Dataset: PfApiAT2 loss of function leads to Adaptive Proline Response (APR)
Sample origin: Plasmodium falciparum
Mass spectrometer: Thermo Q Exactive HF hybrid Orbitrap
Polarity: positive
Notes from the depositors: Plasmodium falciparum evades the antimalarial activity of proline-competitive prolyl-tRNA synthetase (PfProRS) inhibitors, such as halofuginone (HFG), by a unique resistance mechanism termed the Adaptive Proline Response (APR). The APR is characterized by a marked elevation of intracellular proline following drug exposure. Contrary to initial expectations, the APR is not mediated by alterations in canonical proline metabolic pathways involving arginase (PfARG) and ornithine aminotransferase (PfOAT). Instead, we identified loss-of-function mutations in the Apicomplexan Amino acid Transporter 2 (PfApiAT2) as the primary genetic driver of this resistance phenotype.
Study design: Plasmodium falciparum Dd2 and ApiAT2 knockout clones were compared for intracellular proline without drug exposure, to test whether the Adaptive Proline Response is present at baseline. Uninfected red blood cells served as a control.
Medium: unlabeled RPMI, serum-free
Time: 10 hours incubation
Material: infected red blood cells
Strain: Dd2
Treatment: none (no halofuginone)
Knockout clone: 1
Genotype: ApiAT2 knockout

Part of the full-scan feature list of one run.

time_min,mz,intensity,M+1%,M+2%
12.21,102.128,1.6e6,-,-
12.23,143.997,3.7e5,-,-
12.25,186.214,4.4e5,-,-
12.27,112.112,9.6e5,-,-
12.28,75.100,9.0e5,-,-
12.29,75.100,7.4e5,-,-
12.30,84.960,4.4e5,-,-
12.30,72.081,1.3e6,-,-
12.31,186.213,5.1e5,-,-
12.34,102.128,1.4e6,-,-
12.34,72.081,1.3e6,-,-
12.34,118.086,1.2e6,-,-
12.34,112.112,1.2e6,-,-
12.34,118.065,7.3e5,-,-
12.35,124.087,3.8e5,-,-
12.36,102.128,1.5e6,-,-
12.37,131.162,6.2e5,-,-
12.39,163.133,1.8e6,-,-
12.40,72.081,1.3e6,-,-
12.40,186.213,5.4e5,-,-
12.40,186.214,5.1e5,-,-
12.40,146.159,3.5e5,-,-
12.41,75.100,8.6e5,-,-
12.42,112.112,1.0e6,-,-
12.42,124.087,4.1e5,-,-
12.42,72.081,1.0e6,-,-
12.46,186.230,5.4e5,-,-
12.46,214.100,4.4e5,-,-
12.46,146.171,3.6e5,-,-
12.48,186.213,4.6e5,-,-
12.49,72.081,1.2e6,-,-
12.49,215.088,3.0e5,-,-
12.52,125.986,1.1e6,-,-
12.55,186.214,4.8e5,-,-
12.56,102.128,1.4e6,-,-
12.59,163.133,1.8e6,-,-
12.59,124.087,3.7e5,-,-
12.60,112.112,9.9e5,-,-
12.60,75.100,8.9e5,-,-
12.60,186.213,5.0e5,-,-
12.60,146.159,3.2e5,-,-
12.61,102.128,1.5e6,-,-
12.61,118.086,1.2e6,-,-
12.62,72.081,1.1e6,-,-
12.64,102.128,1.4e6,-,-
12.65,118.065,7.5e5,-,-
12.65,125.986,9.5e5,5,-
12.65,186.230,5.5e5,-,-
12.65,124.087,3.5e5,-,-
12.66,72.081,1.3e6,-,-
12.66,83.060,3.4e5,-,-
12.66,102.128,1.4e6,-,-
12.66,112.112,9.0e5,-,-
12.66,146.160,3.0e5,-,-
12.67,118.086,1.1e6,-,-
12.68,146.160,3.1e5,-,-
12.69,112.112,7.4e5,-,-
12.72,72.081,1.1e6,-,-
12.72,75.100,8.0e5,-,-
12.74,118.087,8.8e5,-,-
12.74,84.960,4.6e5,-,-
12.75,760.422,9.4e5,-,-
12.75,760.533,7.1e5,-,-
12.75,760.310,6.6e5,104,-
12.75,214.079,4.8e5,-,-
12.75,215.088,3.1e5,-,-
12.78,684.581,4.2e5,-,-
12.78,760.199,4.3e5,-,-
12.79,760.867,3.6e5,-,-
12.79,760.756,4.2e5,-,-
12.80,72.081,9.7e5,-,-
12.82,118.086,1.0e6,-,-
12.82,186.213,4.5e5,-,-
12.84,186.214,4.3e5,-,-
12.84,102.128,1.3e6,-,-
12.85,118.086,1.0e6,-,-
12.87,112.112,7.6e5,-,-
12.88,102.128,1.3e6,-,-
12.89,163.133,1.9e6,-,-
12.90,141.958,6.6e5,-,-
12.92,72.081,9.6e5,-,-
12.93,75.100,8.1e5,-,-
12.94,102.128,1.3e6,-,-
12.96,124.087,3.4e5,-,-
12.96,112.112,7.7e5,-,-
12.99,102.128,1.3e6,-,-
13.00,163.133,1.8e6,-,-
13.00,72.081,1.1e6,-,-
13.01,112.112,7.9e5,-,-
13.02,102.128,1.6e6,-,-
13.02,118.086,9.9e5,-,-
13.02,75.100,7.6e5,-,-
13.02,186.228,4.6e5,-,-
13.02,216.096,2.9e5,-,-
13.03,141.958,7.5e5,-,-
13.05,186.214,4.2e5,-,-
13.05,102.128,1.3e6,-,-
13.06,186.213,4.8e5,-,-
13.07,124.087,3.3e5,-,-
13.08,102.128,1.3e6,-,-
13.08,72.081,9.1e5,-,-
13.09,203.223,2.1e6,-,-
13.09,118.086,1.1e6,-,-
13.09,125.986,1.1e6,-,-
13.09,186.213,5.1e5,-,-
13.13,72.081,9.1e5,-,-
13.14,147.168,2.5e6,-,-
13.14,124.087,2.9e5,-,-
13.15,83.060,3.3e5,-,-
13.16,102.128,1.4e6,-,-
13.16,118.087,1.0e6,-,-
13.16,141.958,1.5e6,5,12
13.16,182.985,1.1e6,6,22
13.16,159.969,5.8e5,-,-
13.17,84.960,4.3e5,-,-
13.18,125.986,1.0e6,-,-
13.18,124.087,3.2e5,-,-
13.20,118.086,1.0e6,-,-
13.22,124.087,3.6e5,-,-
13.23,112.112,7.0e5,-,-
13.23,186.213,4.8e5,-,-
13.25,186.213,4.8e5,-,-
13.28,102.128,1.3e6,-,-
13.28,118.086,1.0e6,-,-
13.29,125.986,9.8e5,-,-
13.29,141.958,8.7e5,6,-
13.29,118.065,6.9e5,-,-
13.30,163.133,2.1e6,-,-
13.30,186.230,5.0e5,-,-
13.30,102.128,1.4e6,-,-
13.30,72.081,9.0e5,-,-
13.30,186.213,5.3e5,-,-
13.30,149.023,3.6e5,-,-
13.30,215.088,2.9e5,-,-
13.31,83.060,3.4e5,-,-
13.32,118.086,1.1e6,-,-
13.34,279.685,1.9e6,35,-
13.34,163.133,1.7e6,-,-
13.34,124.087,3.4e5,-,-
13.35,163.133,1.9e6,-,-
13.35,72.081,9.6e5,-,-
13.37,147.168,2.3e6,-,-
13.38,186.213,5.0e5,-,-
13.38,214.080,4.3e5,-,-
13.39,102.128,1.4e6,-,-
13.40,202.216,2.4e6,-,-
13.40,186.230,5.1e5,-,-
13.40,102.128,1.4e6,-,-
13.41,214.099,3.7e5,-,-
13.42,186.230,4.6e5,-,-
13.43,102.128,1.3e6,-,-
13.44,186.213,4.6e5,-,-
13.44,84.960,4.0e5,-,-
13.46,214.100,4.2e5,-,-
13.46,186.230,5.0e5,-,-
13.46,118.086,1.0e6,-,-
13.49,102.128,1.3e6,-,-
13.49,118.065,6.9e5,-,-
13.54,141.958,8.4e5,-,-
13.54,186.213,4.9e5,-,-
13.54,75.100,7.3e5,-,-
13.54,186.230,4.6e5,-,-
13.55,186.214,4.5e5,-,-
13.56,118.086,1.0e6,-,-
13.56,72.081,7.3e5,-,-
13.56,114.092,3.0e5,-,-
13.58,186.230,4.1e5,-,-
13.61,186.215,3.6e5,-,-
13.67,758.246,3.3e5,-,-
13.69,722.142,3.3e5,-,-
13.70,798.207,4.8e5,-,-
13.70,722.380,2.9e5,-,-
13.71,758.447,5.5e5,-,-
13.72,720.523,4.4e5,-,-
13.72,658.915,4.2e5,-,-
13.72,758.397,3.7e5,-,-
13.72,658.871,3.4e5,-,-
13.72,765.401,3.5e5,-,-
13.72,798.314,3.2e5,-,-
13.72,723.285,3.1e5,-,-
13.73,794.366,3.9e5,-,-
13.73,759.498,3.2e5,-,-
13.73,793.998,3.1e5,-,-
13.73,758.098,3.0e5,-,-
13.73,759.399,3.8e5,-,-
13.73,722.286,3.5e5,-,-
13.73,794.839,3.2e5,-,-
13.73,759.448,3.1e5,-,-
13.73,757.798,3.0e5,-,-
13.74,798.524,4.6e5,-,-
13.74,729.052,3.2e5,-,-
13.74,689.636,3.2e5,-,-
13.74,794.523,3.0e5,-,-
13.74,796.367,5.8e5,-,-
13.74,759.298,5.2e5,-,-
13.74,756.647,4.5e5,-,-
13.74,796.002,4.2e5,-,-
13.75,688.728,8.8e5,-,-
13.75,719.047,4.2e5,-,-
13.75,658.610,1.3e6,-,-
